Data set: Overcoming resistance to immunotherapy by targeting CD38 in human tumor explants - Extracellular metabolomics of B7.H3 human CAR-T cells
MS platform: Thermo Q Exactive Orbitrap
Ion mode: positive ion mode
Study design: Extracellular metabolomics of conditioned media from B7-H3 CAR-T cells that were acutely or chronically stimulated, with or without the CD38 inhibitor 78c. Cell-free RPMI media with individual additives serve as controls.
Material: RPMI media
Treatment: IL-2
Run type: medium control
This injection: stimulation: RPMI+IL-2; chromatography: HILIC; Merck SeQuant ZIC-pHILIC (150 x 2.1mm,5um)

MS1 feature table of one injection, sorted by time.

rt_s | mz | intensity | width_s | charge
296 | 152.108 | 7.2e5 | 16 | -
296 | 174.113 | 4.7e5 | 30 | -
296 | 199.117 | 4.4e5 | 9 | -
296 | 178.118 | 4.4e5 | 11 | -
296 | 314.110 | 3.6e5 | 14 | -
296 | 91.053 | 3.4e5 | 58 | -
297 | 121.087 | 9.3e5 | 9 | -
297 | 166.105 | 6.0e5 | 16 | -
297 | 347.083 | 5.4e5 | 31 | -
297 | 166.068 | 4.4e5 | 18 | -
297 | 230.114 | 4.3e5 | 22 | -
297 | 139.070 | 4.1e5 | 7 | -
297 | 707.225 | 2.6e5 | 9 | -
298 | 331.109 | 2.1e6 | 30 | -
298 | 120.046 | 1.2e6 | 9 | -
298 | 120.088 | 9.2e5 | 16 | -
298 | 356.125 | 8.3e5 | 22 | -
298 | 161.046 | 7.9e5 | 24 | -
298 | 268.133 | 6.7e5 | 15 | -
298 | 395.127 | 6.3e5 | 21 | -
298 | 169.084 | 5.9e5 | 7 | -
298 | 187.225 | 4.6e5 | 36 | -
298 | 253.131 | 4.6e5 | 25 | -
298 | 326.158 | 3.8e5 | 14 | -
298 | 187.144 | 3.1e5 | 27 | -
299 | 325.122 | 1.8e6 | 41 | -
299 | 214.071 | 6.5e5 | 28 | -
299 | 357.118 | 4.7e5 | 13 | -
299 | 311.160 | 4.6e5 | 20 | -
299 | 252.034 | 4.5e5 | 27 | -
299 | 749.188 | 3.1e5 | 9 | -
300 | 269.099 | 3.8e5 | 7 | -
300 | 317.140 | 3.1e5 | 40 | -
301 | 353.134 | 1.3e6 | 10 | -
301 | 166.031 | 6.1e5 | 9 | -
301 | 120.047 | 5.1e5 | 9 | -
301 | 329.093 | 4.9e5 | 36 | -
301 | 126.055 | 3.7e5 | 35 | -
301 | 245.113 | 2.3e5 | 21 | -
302 | 198.080 | 5.0e5 | 7 | -
302 | 156.066 | 3.8e5 | 5 | -
302 | 320.151 | 3.5e5 | 24 | -
302 | 143.118 | 2.4e5 | 10 | -
304 | 278.149 | 6.4e5 | 32 | -
304 | 192.102 | 4.7e5 | 21 | -
304 | 326.125 | 3.2e5 | 30 | -
305 | 186.076 | 9.0e5 | 21 | -
305 | 157.061 | 7.0e5 | 23 | -
305 | 187.108 | 6.0e5 | 18 | -
305 | 405.221 | 2.9e5 | 10 | -
306 | 112.087 | 1.3e6 | 9 | -
306 | 98.071 | 1.3e6 | 3 | -
306 | 139.098 | 9.9e5 | 16 | -
306 | 73.076 | 6.3e5 | 9 | -
306 | 137.082 | 6.2e5 | 3 | -
306 | 176.071 | 5.8e5 | 5 | -
306 | 122.071 | 5.2e5 | 6 | -
306 | 207.124 | 5.0e5 | 25 | -
306 | 101.071 | 4.9e5 | 8 | -
306 | 125.082 | 4.6e5 | 27 | -
306 | 97.076 | 4.3e5 | 10 | -
306 | 170.093 | 4.2e5 | 6 | -
306 | 136.087 | 3.6e5 | 20 | -
306 | 154.098 | 3.5e5 | 9 | -
306 | 113.071 | 3.3e5 | 23 | -
306 | 128.082 | 3.3e5 | 24 | -
306 | 115.087 | 3.0e5 | 8 | -
306 | 182.103 | 3.0e5 | 15 | -
306 | 127.050 | 2.9e5 | 20 | -
306 | 168.077 | 2.8e5 | 21 | -
306 | 156.102 | 2.5e5 | 15 | -
306 | 146.154 | 2.3e5 | 14 | -
307 | 231.098 | 2.8e6 | 17 | 1
307 | 124.087 | 1.7e6 | 12 | -
307 | 189.073 | 1.1e6 | 13 | -
307 | 214.091 | 1.1e6 | 39 | -
307 | 353.099 | 7.5e5 | 7 | -
307 | 137.040 | 7.0e5 | 3 | -
307 | 398.128 | 6.7e5 | 33 | -
307 | 158.093 | 5.0e5 | 20 | -
307 | 222.080 | 4.7e5 | 33 | -
307 | 505.243 | 3.4e5 | 14 | -
307 | 99.055 | 3.3e5 | 9 | -
307 | 186.113 | 3.1e5 | 21 | -
307 | 276.129 | 3.0e5 | 13 | -
307 | 168.063 | 2.8e5 | 15 | -
308 | 312.152 | 8.4e5 | 12 | -
308 | 294.137 | 7.2e5 | 24 | -
308 | 294.169 | 5.8e5 | 22 | -
308 | 240.143 | 4.3e5 | 25 | -
308 | 347.104 | 4.3e5 | 8 | -
308 | 294.133 | 2.8e5 | 12 | -
309 | 204.087 | 8.5e5 | 15 | -
309 | 220.082 | 5.6e5 | 22 | -
309 | 112.112 | 4.6e5 | 16 | -
309 | 129.066 | 3.5e5 | 23 | -
310 | 200.092 | 9.3e5 | 52 | -
310 | 155.107 | 4.4e5 | 22 | -
310 | 137.088 | 4.2e5 | 7 | -
310 | 511.138 | 3.9e5 | 12 | -
